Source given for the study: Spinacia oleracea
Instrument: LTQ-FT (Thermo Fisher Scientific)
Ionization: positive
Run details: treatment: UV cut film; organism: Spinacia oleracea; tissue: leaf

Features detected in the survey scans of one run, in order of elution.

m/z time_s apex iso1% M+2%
921.416 2434 1.1e4 - -
308.001 2436 2.0e4 - -
921.403 2436 1.0e4 - -
1159.662 2438 1.7e4 203 -
614.271 2439 1.5e4 - -
394.892 2439 1.0e4 - -
502.586 2439 8.6e3 - -
599.411 2443 2.6e4 44 -
353.269 2445 2.0e4 - -
614.282 2445 1.7e4 - -
1123.598 2445 1.7e4 59 23
789.783 2445 1.4e4 - -
425.274 2445 1.1e4 - -
394.897 2445 1.0e4 - -
236.184 2446 2.2e4 - -
691.082 2446 2.0e4 - -
552.872 2446 1.8e4 - -
789.811 2446 1.8e4 - -
394.911 2446 1.5e4 - -
425.288 2446 1.5e4 - -
460.728 2446 1.4e4 - -
502.612 2446 1.4e4 - -
368.584 2446 1.1e4 - -
541.282 2448 2.6e4 - -
350.117 2450 2.3e4 - -
541.616 2450 9.8e3 - -
394.904 2452 9.7e3 - -
425.283 2452 8.2e3 - -
394.899 2453 1.2e4 - -
1105.684 2453 1.1e4 - -
691.040 2455 1.9e4 - -
614.261 2455 1.8e4 - -
552.834 2455 1.5e4 - -
1137.611 2455 1.4e4 112 -
789.757 2455 1.4e4 - -
394.886 2455 1.3e4 - -
502.577 2455 1.2e4 - -
1263.668 2457 1.8e4 56 26
637.381 2457 1.5e4 41 -
677.373 2457 1.4e4 34 -
1326.804 2457 1.2e4 - -
1309.778 2457 1.1e4 75 -
693.348 2457 1.0e4 - -
382.030 2459 8.0e3 - -
614.293 2461 1.8e4 - -
691.076 2461 1.7e4 - -
921.425 2462 1.0e4 - -
614.270 2464 1.4e4 - -
541.617 2466 9.3e3 - -
350.117 2468 2.2e4 - -
308.001 2469 2.1e4 - -
788.604 2469 1.4e4 - -
681.407 2471 1.2e4 33 -
394.887 2471 1.0e4 - -
502.579 2471 9.6e3 - -
691.041 2473 1.6e4 - -
353.268 2473 1.3e4 - -
552.833 2473 1.2e4 - -
394.879 2475 8.5e3 - -
236.184 2476 2.2e4 10 -
308.001 2476 1.7e4 - -
552.847 2476 1.2e4 - -
614.300 2476 9.3e3 - -
1132.744 2478 2.7e4 - -
1067.574 2478 2.6e4 112 -
789.794 2478 1.6e4 - -
552.863 2478 1.5e4 - -
394.897 2478 1.5e4 - -
171.777 2478 1.4e4 - -
502.594 2478 1.2e4 - -
381.036 2478 1.0e4 - -
394.908 2478 8.9e3 - -
574.360 2480 2.8e4 30 -
1011.630 2480 2.6e4 50 -
1274.903 2480 2.4e4 75 32
677.376 2480 2.3e4 38 -
257.661 2480 2.2e4 - -
691.063 2480 2.2e4 - -
585.376 2480 2.1e4 32 -
537.304 2480 1.8e4 37 -
599.392 2480 1.4e4 39 -
1105.684 2480 1.4e4 - -
921.412 2480 1.3e4 - -
1382.083 2480 1.3e4 - -
892.352 2480 1.3e4 61 -
394.901 2480 1.2e4 - -
890.356 2480 1.2e4 - -
502.600 2480 1.0e4 - -
1134.749 2480 1.0e4 - -
425.277 2480 9.8e3 - -
843.456 2480 8.8e3 - -
1324.736 2480 8.0e3 143 -
864.434 2482 2.9e4 42 -
614.285 2482 1.9e4 - -
1051.622 2482 1.8e4 61 -
789.779 2482 1.6e4 - -
553.279 2482 1.5e4 - -
546.365 2482 1.0e4 - -
460.717 2482 9.1e3 - -
350.117 2484 2.0e4 - -
